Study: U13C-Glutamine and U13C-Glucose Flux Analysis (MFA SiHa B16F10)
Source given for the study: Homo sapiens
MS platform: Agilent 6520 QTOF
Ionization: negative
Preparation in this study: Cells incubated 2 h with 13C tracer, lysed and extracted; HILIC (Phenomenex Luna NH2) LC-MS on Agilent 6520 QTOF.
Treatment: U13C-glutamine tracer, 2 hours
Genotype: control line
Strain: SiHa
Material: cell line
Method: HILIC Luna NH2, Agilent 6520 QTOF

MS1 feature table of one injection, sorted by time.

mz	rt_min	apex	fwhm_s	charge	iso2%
208.069	19.78	1.2e3	15	-	-
134.971	19.80	1.6e3	78	-	-
134.935	19.80	1.6e3	49	-	-
479.974	19.83	2.4e3	22	-	-
247.041	19.83	1.0e3	17	-	-
398.862	19.85	1.2e3	35	-	-
308.838	19.87	3.0e3	38	-	-
255.234	19.87	1.2e3	26	-	-
270.931	19.90	3.6e3	62	-	-
311.096	19.90	1.4e3	9	-	-
368.804	19.92	1.3e3	20	-	-
276.870	19.92	1.1e3	5	-	-
260.915	19.93	1.1e3	28	-	-
208.071	19.93	1.0e3	18	-	-
412.818	19.97	1.9e3	27	-	-
271.097	19.97	1.4e3	106	-	-
254.887	19.97	1.4e3	14	-	-
248.971	19.98	1.9e3	72	-	-
134.970	19.98	1.3e3	6	-	-
705.997	19.98	1.2e3	8	-	-
374.854	19.98	1.1e3	28	-	-
285.098	19.98	1.1e3	29	-	-
541.922	20.00	2.1e3	20	-	-
177.037	20.00	1.2e3	13	-	-
364.891	20.00	1.2e3	12	-	-
286.912	20.02	2.5e3	28	1	57
382.545	20.02	1.5e3	11	-	-
208.935	20.05	2.1e3	24	-	-
526.919	20.05	1.1e3	7	-	-
782.037	20.05	1.0e3	22	-	-
390.518	20.07	1.5e3	12	-	-
637.884	20.07	1.0e3	22	-	-
557.890	20.08	1.8e3	25	-	-
322.045	20.10	2.0e3	23	-	-
254.958	20.10	1.3e3	14	-	-
638.872	20.10	1.3e3	8	-	-
582.895	20.10	1.2e3	10	-	-
744.083	20.12	1.9e3	24	1	-
350.859	20.13	3.1e3	68	-	-
176.978	20.13	2.2e3	64	-	-
253.017	20.13	1.6e3	8	-	-
423.999	20.13	1.1e3	11	-	-
525.936	20.13	1.1e3	17	-	-
320.062	20.15	3.3e3	21	1	-
480.977	20.15	2.2e3	31	-	-
302.051	20.15	2.1e3	17	-	-
348.848	20.15	1.5e3	8	-	-
193.054	20.15	1.0e3	9	-	-
265.008	20.15	1.0e3	4	-	-
638.878	20.17	1.5e3	16	1	-
512.934	20.17	1.1e3	19	-	-
424.975	20.18	2.8e3	37	-	-
195.032	20.18	2.6e3	173	-	-
272.089	20.18	2.3e3	54	-	-
311.092	20.18	2.2e3	22	-	-
264.001	20.18	1.5e3	15	-	-
347.054	20.18	1.3e3	9	-	-
329.941	20.18	1.2e3	28	-	-
201.025	20.18	1.1e3	39	-	-
521.923	20.20	3.1e3	30	-	-
251.961	20.20	2.7e3	28	-	-
308.835	20.20	2.4e3	10	-	-
276.878	20.20	2.1e3	17	-	-
564.940	20.20	1.7e3	28	-	-
372.040	20.20	1.6e3	15	-	-
526.925	20.20	1.4e3	21	-	-
249.016	20.20	1.3e3	15	-	-
514.945	20.20	1.1e3	81	-	-
374.859	20.20	1.0e3	14	-	-
522.920	20.22	2.7e3	29	-	-
596.827	20.22	1.7e3	40	-	-
583.912	20.22	1.7e3	13	-	-
254.956	20.22	1.2e3	9	-	-
517.465	20.22	1.1e3	8	-	-
177.897	20.22	1.1e3	38	-	-
308.076	20.23	3.6e3	63	-	-
273.883	20.23	2.8e3	142	-	-
523.929	20.23	2.4e3	28	-	-
543.419	20.23	1.9e3	26	1	-
254.896	20.23	1.3e3	6	-	-
255.232	20.23	1.1e3	55	-	-
394.900	20.23	1.0e3	10	-	-
339.904	20.23	1.0e3	8	-	-
440.947	20.25	3.5e3	34	-	-
485.972	20.25	3.2e3	30	-	-
580.865	20.25	2.8e3	18	-	-
413.874	20.25	1.6e3	8	-	-
384.984	20.25	1.4e3	29	-	-
413.823	20.25	1.4e3	12	-	-
622.886	20.25	1.0e3	17	-	-
532.422	20.25	1.0e3	20	-	-
270.929	20.27	2.9e3	10	1	-
285.050	20.27	1.4e3	6	-	-
493.947	20.27	1.3e3	18	-	-
157.122	20.27	1.1e3	55	-	-
276.882	20.28	2.2e3	9	-	-
516.448	20.28	1.8e3	11	-	-
177.032	20.28	1.5e3	19	-	-
302.464	20.28	1.2e3	9	-	-
541.932	20.28	1.2e3	8	-	-
524.927	20.30	2.8e3	29	-	-
484.968	20.30	2.7e3	32	-	-
290.960	20.30	1.2e3	11	-	-
555.428	20.30	1.0e3	10	-	-
406.004	20.32	1.4e3	32	-	-
535.428	20.32	1.3e3	21	-	-
705.996	20.32	1.3e3	7	-	-
588.974	20.32	1.2e3	14	-	-
399.866	20.32	1.1e3	29	-	-
524.437	20.33	2.7e3	27	-	-
263.996	20.33	2.3e3	14	-	-
380.915	20.33	1.7e3	24	-	-
428.026	20.33	1.3e3	22	-	-
345.017	20.33	1.2e3	21	-	-
252.919	20.33	1.2e3	11	-	-
379.910	20.33	1.1e3	96	-	-
588.965	20.33	1.1e3	14	-	-
355.860	20.33	1.1e3	23	-	-
554.929	20.35	2.0e3	29	-	-
275.881	20.35	1.6e3	31	-	-
311.967	20.35	1.4e3	35	-	-
265.002	20.35	1.3e3	12	-	-
458.829	20.35	1.2e3	15	-	-
276.878	20.37	1.8e3	6	-	-
699.865	20.37	1.6e3	37	-	-
645.907	20.37	1.5e3	8	1	-
694.229	20.37	1.3e3	24	-	-
528.457	20.37	1.2e3	24	-	-
436.970	20.38	2.5e3	59	-	-
517.969	20.38	1.7e3	30	-	-
604.911	20.38	1.3e3	25	-	-
177.028	20.38	1.3e3	13	-	-
345.011	20.38	1.2e3	9	-	-
525.435	20.38	1.1e3	25	-	-
560.861	20.38	1.1e3	19	-	-
574.926	20.38	1.1e3	31	-	-
563.920	20.38	1.0e3	9	-	-
503.993	20.40	2.2e3	16	-	-
623.939	20.40	2.0e3	37	-	-
356.851	20.40	1.5e3	37	-	-
78.960	20.40	1.3e3	26	-	-
528.463	20.40	1.0e3	7	-	-
587.969	20.42	3.5e3	36	-	-
408.011	20.42	2.7e3	33	-	-
663.899	20.42	1.8e3	36	-	-
871.302	20.42	1.1e3	22	2	-
350.458	20.43	2.2e3	35	-	-
448.999	20.43	1.3e3	34	-	-
605.917	20.43	1.2e3	19	-	-
330.994	20.43	1.2e3	35	-	-
403.557	20.43	1.1e3	24	-	-
442.870	20.43	1.1e3	45	-	-
410.563	20.45	3.2e3	23	2	-
330.898	20.45	2.7e3	60	-	-
463.977	20.45	2.6e3	37	-	-
312.984	20.45	2.0e3	64	-	-
693.726	20.45	1.9e3	23	1	-
380.909	20.45	1.7e3	30	-	-
625.934	20.45	1.5e3	30	1	-
416.872	20.45	1.5e3	40	-	-
339.900	20.45	1.3e3	10	-	-
755.862	20.45	1.2e3	35	-	-
254.955	20.45	1.2e3	9	-	-
302.462	20.45	1.1e3	20	-	-
643.912	20.45	1.0e3	18	-	-
603.908	20.47	3.6e3	37	-	-
347.058	20.47	1.7e3	38	-	-
263.993	20.47	1.7e3	10	-	-
415.872	20.47	1.7e3	56	-	-
441.872	20.47	1.4e3	61	-	-
643.201	20.47	1.2e3	25	-	-
159.893	20.47	1.1e3	106	-	-
338.984	20.48	1.9e3	11	-	-
382.549	20.48	1.8e3	46	-	-
285.097	20.48	1.2e3	23	-	-
311.469	20.50	2.5e3	34	-	-
546.944	20.50	2.4e3	30	2	-
517.472	20.50	2.1e3	27	-	-
192.949	20.50	2.0e3	8	-	-
265.004	20.50	1.2e3	30	-	-
191.020	20.52	2.1e3	54	-	-
338.981	20.52	2.0e3	16	-	-
458.830	20.52	1.5e3	21	-	-
275.881	20.52	1.5e3	27	-	-
254.889	20.52	1.2e3	11	-	-
508.995	20.52	1.1e3	12	-	-
501.836	20.53	1.0e3	15	-	-
276.881	20.55	1.8e3	18	-	-
662.904	20.55	1.8e3	37	-	-
308.882	20.55	1.4e3	7	-	-
645.915	20.55	1.4e3	14	-	-
380.440	20.55	1.3e3	31	-	-
351.457	20.55	1.1e3	23	-	-
368.804	20.55	1.0e3	17	-	-
535.083	20.55	1.0e3	9	-	-
263.999	20.57	2.3e3	10	-	-
739.881	20.57	2.1e3	38	1	40
249.017	20.57	1.4e3	14	-	-
341.452	20.57	1.2e3	28	-	-
399.861	20.57	1.2e3	10	-	-
356.993	20.58	1.4e3	46	-	-
264.475	20.58	1.2e3	15	-	-
504.000	20.60	1.9e3	14	-	-
253.021	20.63	1.9e3	54	-	-
308.887	20.63	1.0e3	12	-	-
552.817	20.65	1.6e3	42	1	-
254.960	20.65	1.4e3	9	-	-
330.898	20.67	1.9e3	10	-	-
455.835	20.67	1.2e3	47	-	-
177.895	20.67	1.1e3	39	-	-
567.928	20.67	1.1e3	8	-	-
461.292	20.67	1.0e3	16	-	-
371.868	20.68	2.2e3	47	-	-
196.995	20.72	1.1e3	7	-	-
356.849	20.72	1.1e3	33	-	-
260.917	20.73	1.5e3	54	-	-
587.959	20.80	1.1e3	9	-	-
351.860	20.80	1.0e3	63	-	-
193.054	20.82	1.2e3	60	-	-
177.033	20.83	1.4e3	22	-	-
190.900	20.83	1.4e3	54	-	-
428.838	20.83	1.3e3	31	-	-
276.878	20.85	1.4e3	18	-	-
211.080	20.85	1.1e3	15	-	-
198.959	20.85	1.1e3	11	-	-
134.935	20.88	1.4e3	137	-	-
348.851	20.92	1.7e3	16	-	-
368.803	20.92	1.5e3	52	-	-
252.867	20.92	1.2e3	7	-	-
208.070	20.92	1.1e3	77	-	-
193.904	20.93	1.2e3	65	-	-
176.981	20.95	1.4e3	8	-	-
264.006	20.95	1.1e3	13	-	-
271.096	20.95	1.0e3	9	-	-
308.887	20.97	1.2e3	13	-	-
308.836	21.02	2.5e3	41	-	-
350.860	21.05	3.3e3	69	-	-
141.014	21.05	1.3e3	6	-	-
177.039	21.05	1.3e3	15	-	-
196.991	21.05	1.2e3	15	-	-
364.890	21.07	1.3e3	30	-	-
252.865	21.07	1.1e3	10	-	-
248.972	21.10	1.3e3	12	-	-
208.069	21.12	1.0e3	13	-	-
216.915	21.13	1.1e3	31	-	-
288.909	21.15	1.5e3	33	-	-
174.895	21.15	1.2e3	9	-	-
416.268	21.15	1.1e3	51	-	-
399.860	21.15	1.0e3	9	-	-
308.837	21.17	2.6e3	75	-	-
348.855	21.17	1.6e3	20	-	-
176.979	21.18	1.7e3	22	-	-
134.970	21.18	1.5e3	67	-	-
344.032	21.22	1.5e3	98	-	-
260.919	21.22	1.5e3	35	-	-
285.097	21.22	1.0e3	17	-	-
432.833	21.22	1.0e3	11	-	-
452.820	21.23	1.0e3	15	-	-
705.991	21.25	2.9e3	14	-	-
999.921	21.25	2.4e3	16	-	-
691.974	21.25	1.8e3	10	-	-
956.975	21.25	1.6e3	34	-	-
413.869	21.25	1.2e3	13	-	-
276.875	21.25	1.1e3	6	-	-
356.846	21.27	1.1e3	45	-	-
270.930	21.28	3.5e3	7	-	-
211.914	21.28	1.8e3	143	-	-
236.862	21.28	1.6e3	16	-	-
330.898	21.30	2.5e3	23	-	-
399.860	21.30	1.2e3	4	-	-
288.908	21.32	1.6e3	7	-	-
233.043	21.32	1.5e3	21	-	-
880.022	21.33	1.9e3	32	-	-
431.833	21.33	1.2e3	76	-	-
479.972	21.38	2.3e3	26	-	-
275.106	21.38	1.4e3	106	-	-
198.955	21.38	1.1e3	8	-	-
252.870	21.40	1.0e3	17	-	-
543.956	21.42	3.3e3	27	1	-
270.931	21.42	3.1e3	17	-	-
463.992	21.42	2.9e3	27	-	-
597.893	21.42	2.0e3	27	-	-
271.880	21.42	1.9e3	106	-	-
285.100	21.42	1.2e3	13	-	-
433.294	21.43	1.9e3	154	-	-
176.923	21.45	2.7e3	40	-	-
254.901	21.45	2.0e3	23	-	-
272.089	21.45	1.8e3	60	-	-
276.879	21.45	1.6e3	23	-	-
175.957	21.45	1.1e3	24	-	-
348.851	21.47	1.5e3	7	-	-
356.995	21.47	1.2e3	57	-	-
475.302	21.47	1.1e3	64	-	-
519.849	21.48	1.8e3	24	-	-
656.794	21.48	1.7e3	15	-	-
428.836	21.48	1.3e3	41	-	-
432.265	21.48	1.1e3	50	-	-
581.922	21.50	2.8e3	26	-	-
286.912	21.50	2.8e3	59	-	-
314.880	21.50	1.2e3	13	-	-
350.861	21.52	3.0e3	66	-	-
176.979	21.52	1.7e3	107	-	-
487.174	21.52	1.2e3	22	-	-
249.017	21.52	1.2e3	17	-	-
314.893	21.53	1.2e3	10	-	-
550.766	21.53	1.2e3	11	-	-
565.939	21.53	1.0e3	13	-	-
447.276	21.55	1.1e3	88	-	-
486.673	21.57	1.9e3	24	-	-
348.855	21.57	1.9e3	16	-	-
254.958	21.57	1.4e3	25	-	-
489.280	21.57	1.1e3	11	-	-
330.993	21.57	1.1e3	31	-	-
330.898	21.58	2.6e3	152	-	-
196.990	21.58	1.1e3	10	-	-
553.819	21.60	1.5e3	21	-	-
177.031	21.60	1.0e3	9	-	-
285.096	21.60	1.0e3	24	-	-
193.904	21.63	1.1e3	10	-	-
344.088	21.63	1.0e3	57	-	-
596.801	21.65	1.0e3	9	-	-
276.929	21.67	1.1e3	30	-	-
192.952	21.68	1.8e3	9	-	-
491.801	21.68	1.1e3	52	2	-
288.910	21.70	1.4e3	33	-	-
314.886	21.70	1.3e3	6	-	-
134.972	21.72	1.5e3	16	-	-
434.974	21.72	9.9e2	21	-	-
208.934	21.73	2.2e3	141	-	-
271.098	21.73	1.1e3	41	-	-
264.009	21.75	1.4e3	53	-	-
249.019	21.75	1.3e3	11	-	-
174.895	21.75	1.1e3	12	-	-
554.816	21.75	1.1e3	36	-	-
188.903	21.77	2.5e3	58	-	-
312.984	21.77	1.5e3	30	-	-
254.957	21.77	1.4e3	29	-	-
550.761	21.78	1.5e3	7	-	-
368.810	21.78	1.3e3	25	-	-
550.186	21.80	2.6e3	28	2	-
358.878	21.80	1.2e3	34	-	-
408.822	21.82	1.4e3	35	-	-
208.070	21.82	1.2e3	124	-	-
537.806	21.82	1.0e3	37	-	-
253.021	21.83	1.8e3	58	-	-
550.766	21.83	1.4e3	10	-	-
557.173	21.87	2.2e3	21	2	-
120.037	21.87	1.0e3	20	-	-
193.052	21.88	1.2e3	19	-	-
134.971	21.90	1.4e3	211	-	-
177.037	21.90	1.4e3	14	-	-
428.833	21.90	1.2e3	22	-	-
557.180	21.92	1.9e3	21	2	-
276.880	21.92	1.5e3	24	-	-
439.875	21.93	2.9e3	50	-	-
249.017	21.93	1.1e3	14	-	-
314.884	21.95	1.4e3	8	-	-
255.233	21.95	1.2e3	30	-	-
317.892	21.95	1.1e3	41	-	-
348.854	21.97	1.8e3	23	-	-
174.058	21.98	2.0e3	200	-	-
285.098	21.98	1.2e3	37	-	-
595.788	21.98	1.2e3	29	-	-
516.806	21.98	1.0e3	21	-	-
340.897	22.00	1.2e3	38	-	-
475.302	22.00	1.0e3	57	-	-
452.825	22.03	1.0e3	40	-	-
198.953	22.05	1.4e3	53	-	-
211.914	22.07	1.6e3	69	-	-
146.034	22.07	1.2e3	25	-	-
272.091	22.08	1.5e3	13	-	-
141.016	22.08	1.1e3	57	-	-
596.807	22.10	1.6e3	42	-	-
478.832	22.10	1.1e3	16	-	-
308.077	22.12	2.4e3	107	-	-
390.811	22.12	9.9e2	5	-	-
276.927	22.15	1.5e3	25	-	-
332.866	22.15	1.3e3	11	-	-
368.803	22.15	1.3e3	18	-	-
557.178	22.17	1.1e3	7	-	-
432.830	22.18	1.6e3	89	1	-
358.881	22.18	1.4e3	16	-	-
177.035	22.18	1.4e3	85	-	-
392.845	22.18	1.1e3	17	-	-
272.089	22.20	1.7e3	91	-	-
254.902	22.22	2.0e3	51	-	-
314.887	22.22	1.5e3	25	-	-
264.008	22.23	1.3e3	82	-	-
330.847	22.25	2.7e3	126	-	-
275.107	22.27	1.3e3	15	-	-
249.019	22.27	1.2e3	27	-	-
348.853	22.28	1.7e3	9	-	-
312.985	22.28	1.4e3	27	-	-
254.957	22.28	1.3e3	5	-	-
400.860	22.28	1.2e3	48	-	-
614.778	22.28	1.1e3	13	-	-
312.837	22.30	1.1e3	7	-	-
700.797	22.30	1.0e3	20	-	-
368.808	22.30	1.0e3	12	-	-
381.907	22.30	1.0e3	10	-	-
